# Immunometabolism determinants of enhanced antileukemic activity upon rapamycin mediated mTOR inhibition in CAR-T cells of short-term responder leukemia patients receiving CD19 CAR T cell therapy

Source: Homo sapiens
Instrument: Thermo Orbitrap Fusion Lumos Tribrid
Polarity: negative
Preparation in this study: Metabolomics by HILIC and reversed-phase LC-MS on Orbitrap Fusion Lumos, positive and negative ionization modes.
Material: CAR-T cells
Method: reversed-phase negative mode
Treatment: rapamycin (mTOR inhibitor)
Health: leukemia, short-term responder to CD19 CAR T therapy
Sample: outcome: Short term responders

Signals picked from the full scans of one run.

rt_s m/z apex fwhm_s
884 271.119 1.6e5 29
884 421.030 1.6e5 7
884 748.528 1.6e5 16
885 297.244 3.8e5 11
885 333.156 1.8e5 31
885 187.098 1.8e5 19
885 199.098 1.6e5 22
885 192.989 1.6e5 4
886 118.927 3.2e5 8
886 443.033 2.0e5 15
886 560.998 1.8e5 20
886 482.990 1.4e5 6
887 853.578 1.5e5 3
887 243.006 1.5e5 8
887 257.139 1.3e5 4
888 856.605 3.2e5 88
888 478.294 2.7e5 4
888 343.140 2.5e5 72
888 538.996 2.0e5 15
888 388.986 2.0e5 17
888 424.987 1.7e5 9
888 637.011 1.7e5 16
888 503.034 1.7e5 13
888 373.187 1.6e5 12
888 102.934 1.5e5 15
888 493.049 1.9e5 18
888 581.044 1.5e5 4
889 589.012 1.9e5 17
889 725.041 1.9e5 16
889 573.037 1.7e5 7
889 375.026 1.6e5 10
889 253.010 1.6e5 10
889 528.992 1.5e5 4
889 518.989 1.4e5 7
889 257.176 2.1e5 3
889 575.053 1.5e5 11
889 242.176 1.4e5 3
890 575.034 1.8e5 4
890 492.992 1.6e5 6
890 613.012 1.5e5 4
892 571.040 2.0e5 16
892 381.301 1.5e5 3
893 425.328 4.4e5 10
893 767.542 4.4e5 47
893 627.028 1.5e5 9
893 421.030 1.3e5 3
894 146.923 5.1e5 102
894 482.990 1.5e5 4
894 697.047 1.8e5 9
894 208.984 1.6e5 3
894 113.926 1.5e5 4
895 559.002 1.6e5 7
895 778.558 1.5e5 6
896 192.989 2.0e5 20
896 329.161 1.6e5 20
896 216.990 1.5e5 8
897 223.028 5.4e5 10
897 239.060 3.3e5 9
897 297.047 2.1e5 3
897 402.984 1.7e5 6
897 625.011 1.5e5 3
897 679.056 1.9e5 6
897 391.197 1.8e5 17
897 553.031 1.6e5 5
897 317.023 1.4e5 6
898 178.993 2.0e5 22
898 639.028 1.6e5 9
898 451.343 1.6e5 3
898 383.280 1.5e5 4
899 397.332 4.3e5 7
899 470.989 1.6e5 11
900 515.034 1.7e5 4
901 506.289 2.7e5 3
901 443.034 1.9e5 15
901 313.239 1.7e5 2
902 118.926 2.9e5 4
902 725.043 1.7e5 3
902 367.198 3.1e5 49
902 599.014 2.0e5 18
902 774.544 1.6e5 10
903 482.990 1.5e5 5
903 413.328 5.3e5 6
904 395.317 3.3e5 12
904 204.989 1.8e5 9
904 525.055 1.7e5 3
904 148.919 1.7e5 3
904 154.993 1.7e5 9
905 118.927 3.1e5 4
906 625.050 1.9e5 7
906 573.037 1.8e5 5
906 495.442 4.8e5 11
906 294.183 4.6e5 61
906 597.055 2.3e5 6
906 340.294 2.2e5 3
906 493.049 1.9e5 5
906 261.016 1.6e5 6
906 515.033 1.6e5 5
906 374.014 1.6e5 4
907 271.228 6.6e5 4
907 503.034 2.0e5 6
907 521.043 1.8e5 4
907 257.103 2.2e5 46
907 540.992 1.5e5 7
908 383.317 4.8e5 5
908 423.027 1.6e5 3
909 575.034 1.8e5 9
909 266.151 1.9e5 12
909 589.012 1.9e5 6
909 340.203 1.8e5 3
910 345.156 2.2e5 58
910 453.359 1.7e5 8
911 609.017 2.2e5 21
911 239.060 7.1e5 4
911 223.028 7.1e5 7
911 605.005 2.2e5 13
911 421.030 2.1e5 19
911 297.244 2.0e5 5
911 297.153 1.9e5 5
911 538.996 1.8e5 22
911 315.145 1.7e5 19
911 155.071 1.6e5 7
912 523.040 1.9e5 18
912 516.993 2.1e5 33
912 164.997 1.9e5 21
913 165.041 6.7e5 8
913 443.034 2.0e5 14
914 729.178 4.9e5 8
914 149.010 3.4e5 8
914 391.198 2.2e5 4
914 322.214 2.1e5 14
914 571.022 2.0e5 9
914 526.996 1.9e5 10
915 448.986 2.1e5 13
915 551.015 2.5e5 7
916 402.984 2.0e5 5
916 199.098 1.6e5 4
917 355.285 2.0e5 3
917 655.422 3.8e5 3
917 185.003 2.0e5 6
917 414.984 1.8e5 6
918 597.055 2.5e5 22
918 581.044 2.2e5 8
918 697.047 2.2e5 14
918 271.119 2.0e5 5
918 725.042 2.2e5 15
918 609.039 1.8e5 4
919 647.051 2.5e5 11
919 330.983 1.9e5 4
919 595.041 1.9e5 5
919 613.031 1.9e5 4
919 409.333 5.3e5 6
920 599.015 2.3e5 21
920 470.989 1.9e5 12
920 411.349 2.1e5 6
920 339.026 1.8e5 4
920 165.019 1.7e5 4
920 775.039 1.6e5 5
921 262.976 4.3e5 39
921 573.037 2.4e5 5
921 639.029 2.1e5 8
921 541.051 1.8e5 10
922 397.332 3.1e5 14
922 635.016 2.0e5 5
922 343.140 1.9e5 5
923 171.066 2.4e5 84
923 528.993 2.2e5 6
923 426.984 2.2e5 12
923 531.047 2.1e5 8
923 637.011 2.0e5 15
923 271.119 1.7e5 7
924 317.161 2.1e5 12
924 187.098 2.0e5 36
924 224.998 2.1e5 15
924 404.981 1.7e5 5
925 239.060 4.3e5 12
925 551.015 2.4e5 12
925 313.079 2.1e5 6
926 223.028 7.0e5 13
926 503.034 2.1e5 16
926 537.038 2.1e5 6
926 484.987 1.9e5 4
926 340.203 1.8e5 7
927 118.927 4.1e5 65
927 579.008 2.3e5 6
927 413.042 1.8e5 5
927 164.997 2.8e5 62
927 625.050 2.1e5 11
927 441.037 2.1e5 32
928 341.022 2.0e5 7
928 591.028 2.5e5 51
928 560.999 2.5e5 16
928 545.043 2.2e5 20
928 295.019 1.9e5 6
929 605.026 2.1e5 9
929 601.030 5.4e5 121
929 877.215 3.3e5 5
929 467.374 3.0e5 10
929 742.539 2.9e5 49
929 627.029 2.7e5 15
929 526.996 2.5e5 15
929 423.027 2.3e5 15
929 679.056 2.0e5 7
930 605.005 2.3e5 16
930 571.041 2.3e5 35
931 130.929 2.0e5 5
931 208.984 1.9e5 8
931 271.228 2.1e5 5
932 134.865 2.5e5 30
932 421.030 2.4e5 18
935 747.044 2.3e5 15
935 142.993 2.2e5 5
935 369.193 2.9e5 52
935 715.038 2.8e5 28
935 277.010 2.4e5 54
935 187.098 1.9e5 6
936 327.007 5.4e5 102
936 166.993 3.5e5 170
936 518.990 2.8e5 30
936 701.023 2.8e5 8
936 132.991 2.7e5 107
936 224.998 2.4e5 7
936 761.023 2.4e5 6
936 406.020 2.3e5 14
936 427.040 2.3e5 22
936 426.984 2.2e5 9
936 531.047 2.1e5 8
936 515.033 2.1e5 9
936 733.029 2.0e5 10
936 159.066 6.3e5 153
936 190.994 3.7e5 107
936 285.016 2.8e5 99
936 173.082 2.6e5 68
936 523.040 2.4e5 29
936 540.992 2.4e5 22
936 508.482 2.2e5 6
937 295.019 2.4e5 4
937 609.017 2.3e5 16
937 309.016 2.3e5 12
938 597.056 2.4e5 2
938 507.478 6.2e5 11
938 441.037 2.5e5 38
939 143.071 3.7e5 110
939 273.098 2.3e5 17
939 775.038 2.3e5 6
940 215.092 4.6e5 119
940 132.868 4.6e5 60
940 439.380 4.1e5 5
940 245.103 4.0e5 98
940 134.865 3.2e5 18
940 259.119 3.0e5 142
940 423.027 2.7e5 14
940 571.022 2.4e5 18
940 541.051 2.4e5 19
940 575.035 2.3e5 23
940 593.005 2.3e5 9
940 271.119 2.3e5 5
940 766.538 2.2e5 4
940 623.015 1.8e5 5
940 157.051 4.0e5 108
940 591.009 2.8e5 8
940 201.077 2.6e5 95
940 484.987 2.1e5 7
941 136.892 4.5e5 11
941 131.035 4.3e5 108
941 651.027 3.8e5 95
941 617.025 3.3e5 53
941 725.042 2.7e5 30
941 573.038 2.7e5 5
941 669.018 2.5e5 19
941 571.041 2.5e5 11
941 165.019 2.2e5 4
941 495.046 2.2e5 22
942 455.375 4.4e5 8
942 145.051 3.0e5 148
942 581.044 2.0e5 7
943 437.364 3.0e5 7
943 599.015 2.6e5 7
943 528.993 2.4e5 6
943 494.990 2.2e5 13
943 253.010 3.3e5 83
943 587.036 2.6e5 11
943 747.044 2.2e5 17
943 275.013 2.0e5 4
944 224.998 2.1e5 5
945 114.934 6.5e5 197
945 299.259 4.0e5 3
945 146.922 3.4e5 42
945 559.002 2.9e5 46
945 243.006 2.7e5 84
945 165.041 2.5e5 15
945 116.996 2.4e5 5
945 327.025 2.3e5 4
945 407.034 1.9e5 6
945 351.026 1.9e5 3
945 313.079 3.4e5 5
945 675.046 3.2e5 70
945 212.998 3.1e5 80
945 625.050 2.3e5 4
945 503.034 2.3e5 15
946 697.047 2.7e5 51
946 639.029 2.1e5 4
946 679.056 2.0e5 5
947 406.020 2.6e5 16
947 152.997 5.1e5 118
947 643.040 3.5e5 78
947 229.009 3.5e5 95
947 605.026 2.9e5 9
947 609.018 2.7e5 11
947 315.027 2.3e5 7
947 528.993 2.3e5 4
947 509.458 2.1e5 5
947 484.987 2.1e5 5
947 224.997 2.0e5 3
947 165.019 1.8e5 6
948 425.364 4.5e5 6
948 185.003 2.4e5 11
948 603.009 2.3e5 4
948 775.039 2.2e5 6
948 297.017 2.1e5 6
948 341.023 1.9e5 7
948 295.019 1.9e5 5
949 597.056 2.1e5 5
949 283.019 1.9e5 7
950 265.010 3.3e5 112
950 200.998 2.9e5 98
950 182.985 2.4e5 17
950 224.997 2.2e5 6
950 613.031 2.1e5 5
950 390.984 2.2e5 5
950 587.036 1.9e5 5
951 615.046 3.5e5 156
951 573.038 2.2e5 4
951 369.193 2.2e5 8
951 647.051 2.1e5 8
951 330.983 1.9e5 3
952 639.028 2.3e5 6
953 257.004 3.4e5 103
953 287.032 2.0e5 7
954 319.039 2.2e5 10
955 102.932 2.7e5 44
955 171.007 2.4e5 73
956 647.015 3.8e5 98
956 579.536 3.7e5 11
956 255.026 3.3e5 77
956 627.029 2.9e5 37
956 515.034 2.3e5 18
956 460.987 1.9e5 3
956 611.034 4.7e5 72
956 451.380 4.2e5 6
956 565.049 4.0e5 125
956 571.022 3.0e5 37
956 541.050 2.9e5 11
956 697.012 2.9e5 18
956 553.032 2.9e5 19
956 503.034 2.6e5 2
956 309.016 2.5e5 15
956 224.998 2.4e5 4
956 625.012 2.1e5 5
956 562.995 2.0e5 4
957 154.993 2.7e5 96
957 277.010 2.5e5 42
957 315.027 2.0e5 3
958 133.924 6.5e5 56
958 197.003 3.2e5 106
958 233.004 2.9e5 94
958 334.977 2.1e5 3
959 579.027 7.0e5 111
959 113.926 4.9e5 49
959 633.036 4.8e5 73
959 127.001 4.4e5 68
959 559.041 4.3e5 93
959 331.020 3.3e5 114
959 593.025 3.0e5 10
959 443.034 3.0e5 50
959 427.040 2.6e5 19
959 134.865 2.4e5 5
960 355.158 3.3e5 3
960 191.014 3.3e5 68
960 165.019 2.6e5 9
960 591.009 2.5e5 5
960 445.031 5.5e5 93
960 142.929 5.2e5 59
960 504.993 2.6e5 6
960 551.015 2.6e5 18
960 395.033 2.6e5 90
960 423.027 2.4e5 25
960 375.026 2.2e5 9
960 537.038 2.2e5 7
960 757.046 2.2e5 5
960 275.012 2.1e5 5
961 176.998 6.1e5 100
961 463.040 3.1e5 104
961 128.929 2.9e5 36
961 117.919 2.8e5 31
961 349.029 2.4e5 8
961 533.042 5.2e5 69
961 363.027 3.4e5 107
961 715.038 3.1e5 53
961 407.033 2.1e5 6
962 130.929 3.0e5 28
